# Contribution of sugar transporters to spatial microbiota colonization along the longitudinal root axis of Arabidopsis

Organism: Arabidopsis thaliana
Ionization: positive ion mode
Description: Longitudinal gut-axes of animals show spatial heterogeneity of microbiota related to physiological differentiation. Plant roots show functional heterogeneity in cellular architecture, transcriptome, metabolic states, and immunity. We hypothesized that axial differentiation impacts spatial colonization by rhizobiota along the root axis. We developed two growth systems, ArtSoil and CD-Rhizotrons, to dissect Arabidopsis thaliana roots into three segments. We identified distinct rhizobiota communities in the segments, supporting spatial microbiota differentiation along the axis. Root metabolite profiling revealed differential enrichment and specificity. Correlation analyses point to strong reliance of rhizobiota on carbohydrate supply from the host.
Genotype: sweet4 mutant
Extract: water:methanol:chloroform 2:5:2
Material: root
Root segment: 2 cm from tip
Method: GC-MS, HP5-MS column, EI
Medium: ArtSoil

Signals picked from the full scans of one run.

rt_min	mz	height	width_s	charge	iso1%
7.55	68.1	3.8e3	2	-	-
7.55	66.9	2.8e3	11	-	-
7.55	82.0	2.2e3	1	-	-
7.55	83.0	1.6e3	4	-	-
7.55	109.1	2.6e3	2	-	-
7.55	124.0	1.7e3	2	-	-
7.55	95.0	1.3e3	4	-	-
7.56	163.0	4.1e3	2	1	21
7.56	211.0	2.8e3	2	1	17
7.56	256.0	2.8e3	1	1	24
7.56	194.9	1.8e3	1	-	-
7.58	166.0	2.2e3	2	-	-
7.58	168.0	1.3e3	2	-	-
7.59	151.0	3.4e3	2	-	-
7.64	241.0	1.8e3	1	1	26
7.64	187.0	1.6e3	1	1	24
7.65	103.0	7.3e3	3	-	-
7.67	355.1	2.0e3	1	-	-
7.67	266.9	1.9e3	2	-	-
7.67	102.0	5.7e3	2	-	-
7.67	86.0	4.7e3	2	-	-
7.67	104.0	3.9e3	2	-	-
7.67	100.0	3.2e3	2	-	-
7.67	116.0	2.1e3	3	-	-
7.67	171.0	1.8e3	2	-	-
7.67	176.0	1.5e3	2	-	-
7.67	197.0	1.3e3	1	-	-
7.67	177.0	1.2e3	2	-	-
7.67	146.1	5.8e3	2	-	-
7.67	191.1	4.6e3	2	1	20
7.67	119.0	4.5e3	2	-	-
7.67	101.0	2.4e3	3	-	-
7.67	162.0	1.4e3	2	-	-
7.68	253.0	6.9e3	2	1	20
7.68	225.0	2.6e3	1	1	23
7.68	227.0	2.2e3	2	1	23
7.68	237.0	1.8e3	2	-	-
7.71	216.0	1.9e3	2	-	-
7.71	188.0	1.6e3	1	-	-
7.73	84.1	1.0e4	2	-	-
7.73	99.1	1.0e4	1	-	-
7.73	170.2	1.0e4	2	1	16
7.73	98.1	9.7e3	2	-	-
7.73	113.1	9.3e3	2	1	15
7.73	112.1	7.2e3	2	-	-
7.73	139.0	6.5e3	2	-	-
7.73	83.1	4.7e3	2	-	-
7.73	141.1	3.9e3	2	-	-
7.73	97.0	3.6e3	2	-	-
7.73	140.0	3.4e3	2	-	-
7.73	128.0	2.5e3	2	-	-
7.73	66.9	2.3e3	21	-	-
7.73	111.0	1.3e3	2	-	-
7.73	183.0	1.1e3	2	-	-
7.73	82.0	1.6e3	2	-	-
7.73	68.0	1.5e3	2	-	-
7.77	89.0	3.4e3	2	-	-
7.78	145.1	1.5e3	2	-	-
7.80	228.0	1.3e3	2	-	-
7.80	82.0	2.3e3	2	-	-
7.80	112.1	9.0e3	2	-	-
7.80	181.0	6.6e3	2	1	18
7.81	68.0	1.3e3	2	-	-
7.82	169.0	3.1e3	2	1	21
7.85	89.0	2.5e3	2	-	-
7.86	85.1	4.4e3	2	-	-
7.86	84.1	2.0e3	2	-	-
7.86	141.0	1.3e3	2	-	-
7.86	216.1	1.2e3	1	-	-
7.86	144.9	1.3e3	1	-	-
7.88	113.1	1.7e3	2	-	-
7.89	71.1	7.3e3	2	-	-
7.89	112.0	1.7e3	2	-	-
7.89	98.0	2.5e3	2	-	-
7.89	99.0	1.7e3	3	-	-
7.91	92.0	1.3e3	4	-	-
7.92	91.0	6.0e3	2	-	-
7.92	142.9	3.5e3	2	-	-
7.92	86.0	2.9e3	2	-	-
7.92	109.0	2.2e3	2	-	-
7.92	198.0	2.2e3	1	-	-
7.92	195.0	2.1e3	1	1	23
7.92	120.0	1.9e3	1	-	-
7.92	285.1	9.8e3	2	1	21
7.92	118.0	6.3e3	2	-	-
7.92	108.0	4.8e3	2	-	-
7.92	116.0	4.8e3	2	-	-
7.92	88.0	3.6e3	2	-	-
7.92	200.0	2.3e3	1	-	-
7.92	81.0	1.9e3	2	-	-
7.92	232.0	1.4e3	2	-	-
7.92	120.9	1.4e3	2	-	-
7.93	132.0	6.2e3	2	-	-
7.93	173.0	1.5e3	1	-	-
7.93	215.1	9.3e3	1	1	17
7.93	83.1	3.6e3	2	-	-
7.93	145.0	1.8e3	2	-	-
7.95	95.0	1.5e3	10	-	-
7.96	369.1	9.6e3	1	1	38
7.96	265.0	3.2e3	2	-	-
7.96	249.0	2.0e3	1	-	-
7.96	265.9	1.2e3	1	-	-
7.97	156.0	1.1e4	1	1	14
7.98	140.1	1.2e3	1	-	-
7.98	99.1	1.6e3	2	-	-
7.98	112.1	1.3e3	1	-	-
7.98	71.1	7.7e3	1	-	-
7.98	85.1	5.1e3	2	-	-
7.98	129.0	1.2e3	12	-	-
7.99	141.1	1.8e3	2	-	-
7.99	100.0	4.3e3	2	-	-
7.99	246.1	1.4e3	2	-	-
8.03	138.9	1.8e3	2	-	-
8.03	194.0	1.2e3	1	-	-
8.03	193.1	4.6e3	1	-	-
8.03	128.0	2.2e3	2	-	-
8.04	133.0	8.0e3	2	-	-
8.04	105.0	3.8e3	2	-	-
8.08	98.0	1.7e3	2	-	-
8.08	227.1	5.2e3	1	1	23
8.09	217.0	1.8e3	2	-	-
8.10	210.9	1.7e3	1	-	-
8.11	166.0	1.2e3	1	-	-
8.14	180.0	4.6e3	1	1	13
8.14	379.0	2.7e3	1	1	24
8.14	322.1	1.9e3	1	1	19
8.15	224.0	1.1e3	1	-	-
8.16	267.0	2.5e3	1	1	19
8.16	192.9	1.6e3	2	1	24
8.16	265.0	8.9e3	2	-	-
8.16	249.0	5.5e3	2	1	29
8.16	266.0	3.1e3	1	-	-
8.16	250.9	2.5e3	1	1	24
8.16	285.0	1.2e3	2	-	-
8.16	176.9	1.2e3	2	-	-
8.16	205.0	2.1e3	2	-	-
8.16	116.0	2.1e3	2	-	-
8.17	87.0	6.9e3	2	-	-
8.17	132.0	5.8e3	2	-	-
8.17	64.0	3.6e3	2	-	-
8.17	204.1	3.6e3	2	-	-
8.17	101.0	2.9e3	2	-	-
8.17	114.0	2.8e3	2	-	-
8.17	65.0	1.4e3	2	-	-
8.17	100.0	8.1e3	2	-	-
8.17	186.1	5.4e3	2	-	-
8.17	157.0	2.7e3	2	-	-
8.17	155.0	2.1e3	2	-	-
8.17	141.0	1.3e3	2	-	-
8.17	187.0	1.3e3	2	-	-
8.19	174.1	8.9e3	2	-	-
8.21	209.0	1.7e3	2	1	17
8.21	112.0	1.2e3	2	-	-
8.22	180.9	1.2e3	2	-	-
8.23	221.1	2.2e3	2	-	-
8.23	85.1	5.0e3	3	-	-
8.24	144.0	1.3e3	2	-	-
8.26	248.0	2.0e3	1	-	-
8.27	66.9	2.7e3	11	-	-
8.27	106.0	7.3e3	2	-	-
8.27	145.0	2.5e3	2	-	-
8.27	101.0	7.3e3	2	-	-
8.27	88.0	3.5e3	2	-	-
8.27	235.0	1.2e3	2	-	-
8.28	100.0	6.2e3	2	-	-
8.28	191.1	3.9e3	2	1	22
8.28	89.0	3.9e3	2	-	-
8.28	95.0	2.7e3	2	-	-
8.28	205.1	2.1e3	1	1	23
8.28	89.9	1.3e3	3	-	-
8.29	211.0	1.3e3	2	-	-
8.29	265.0	1.2e3	2	-	-
8.31	231.0	1.2e3	1	1	23
8.32	194.0	6.7e3	1	-	-
8.32	193.0	1.9e3	1	-	-
8.32	228.0	2.7e3	1	-	-
8.32	89.3	2.1e3	2	-	-
8.32	195.0	1.7e3	2	-	-
8.32	229.0	1.1e3	1	-	-
8.33	241.0	4.8e3	2	-	-
8.33	227.0	2.9e3	2	-	-
8.33	211.0	2.9e3	1	-	-
8.33	243.0	1.5e3	1	1	28
8.33	242.0	3.1e3	1	-	-
8.33	225.0	2.1e3	2	-	-
8.34	84.0	1.6e3	3	-	-
8.36	144.0	2.0e3	2	-	-
8.37	217.0	2.8e3	2	1	21
8.40	114.0	1.4e3	2	-	-
8.41	209.1	1.7e3	2	-	-
8.42	91.0	1.0e4	2	-	-
8.42	65.0	8.7e3	1	-	-
8.42	119.0	5.8e3	2	-	-
8.42	105.0	5.3e3	2	-	-
8.42	128.0	3.7e3	2	-	-
8.42	64.0	3.4e3	2	-	-
8.42	159.1	3.0e3	2	-	-
8.42	145.0	2.5e3	1	-	-
8.42	92.0	1.6e3	2	-	-
8.42	80.0	7.5e3	2	-	-
